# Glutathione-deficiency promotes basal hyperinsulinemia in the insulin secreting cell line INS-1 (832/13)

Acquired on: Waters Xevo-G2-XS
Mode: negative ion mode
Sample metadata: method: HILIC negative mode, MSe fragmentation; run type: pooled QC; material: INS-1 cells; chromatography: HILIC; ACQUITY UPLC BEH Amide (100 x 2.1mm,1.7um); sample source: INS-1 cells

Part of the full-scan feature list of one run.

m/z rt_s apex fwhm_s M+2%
386.034 404 1.0e4 3 -
442.153 404 8.1e3 12 -
422.270 404 5.9e3 5 -
471.182 404 3.4e3 9 -
296.040 404 3.2e3 4 -
421.269 404 2.5e3 5 -
405.154 405 1.4e4 8 -
483.181 405 4.4e3 4 -
286.061 405 4.3e3 24 -
303.080 405 2.4e3 3 -
449.159 405 2.4e3 10 -
396.116 406 1.0e4 5 -
238.094 406 5.2e3 15 -
349.160 406 3.7e3 11 -
398.124 408 3.1e4 8 -
304.113 408 1.8e4 4 -
234.873 408 9.3e3 6 -
185.055 408 5.6e3 7 -
162.032 408 4.0e3 21 -
434.992 408 3.8e3 7 -
544.191 408 3.7e3 6 -
181.024 408 2.8e3 22 -
428.993 408 2.5e3 5 -
240.870 409 1.9e4 6 -
238.869 409 1.4e4 7 -
237.870 409 1.2e4 7 -
239.870 409 8.2e3 7 -
162.893 409 7.9e3 8 -
242.869 409 7.6e3 9 -
236.870 409 6.9e3 8 -
522.206 409 6.3e3 6 -
160.892 409 6.2e3 7 -
159.892 409 6.1e3 7 -
156.895 409 5.4e3 8 -
158.893 409 4.8e3 13 -
180.065 409 3.7e3 28 -
164.894 409 3.3e3 6 -
161.893 409 3.2e3 10 -
363.957 409 3.1e3 5 -
432.991 409 2.9e3 5 -
432.117 409 2.8e3 8 -
239.087 409 2.7e3 8 -
431.990 409 2.5e3 4 -
366.122 410 1.2e4 6 -
391.135 410 8.5e3 5 -
242.873 410 7.0e3 11 -
445.129 410 4.6e3 6 -
540.194 410 4.2e3 10 -
162.028 410 4.0e3 27 -
382.133 410 3.7e3 4 -
178.840 410 3.5e3 25 -
418.113 410 2.9e3 5 -
135.970 410 2.4e3 37 -
305.136 411 7.6e3 13 -
203.102 411 5.4e3 8 -
322.067 411 4.0e3 13 -
260.086 411 3.9e3 8 -
365.125 411 3.7e3 6 -
292.889 411 3.4e3 13 -
215.075 411 3.2e3 9 -
214.913 411 2.6e3 11 -
268.128 411 2.4e3 7 -
280.105 412 3.1e4 16 -
421.074 412 2.0e4 5 -
436.228 412 1.3e4 5 -
431.152 412 3.1e3 26 -
326.123 412 2.4e3 8 -
306.082 413 3.5e4 9 -
633.318 413 1.6e4 4 -
558.063 413 1.3e4 4 -
204.049 413 1.2e4 6 -
186.039 413 1.1e4 12 -
359.122 413 5.3e3 6 -
381.104 413 2.5e3 8 -
142.049 413 2.4e3 13 -
693.292 414 2.0e4 3 -
448.167 414 1.1e4 5 -
508.143 414 1.0e4 3 -
458.223 414 8.2e3 6 -
343.091 414 8.0e3 5 -
560.259 414 7.0e3 4 -
478.186 414 7.0e3 13 -
601.277 414 6.0e3 4 -
119.015 414 4.2e3 30 -
288.070 414 3.5e3 8 -
154.061 415 6.5e3 18 -
864.417 415 5.8e3 3 -
118.050 415 5.6e3 8 -
496.157 415 5.1e3 14 18
567.194 415 3.8e3 16 18
256.958 415 3.3e3 13 -
250.984 415 2.4e3 5 -
172.956 416 5.7e4 15 9
154.946 416 3.1e4 15 -
196.992 416 2.2e4 15 -
232.925 416 1.4e4 14 -
391.144 416 1.3e4 4 -
429.057 416 1.2e4 5 -
469.158 416 1.2e4 15 -
246.071 416 1.1e4 3 -
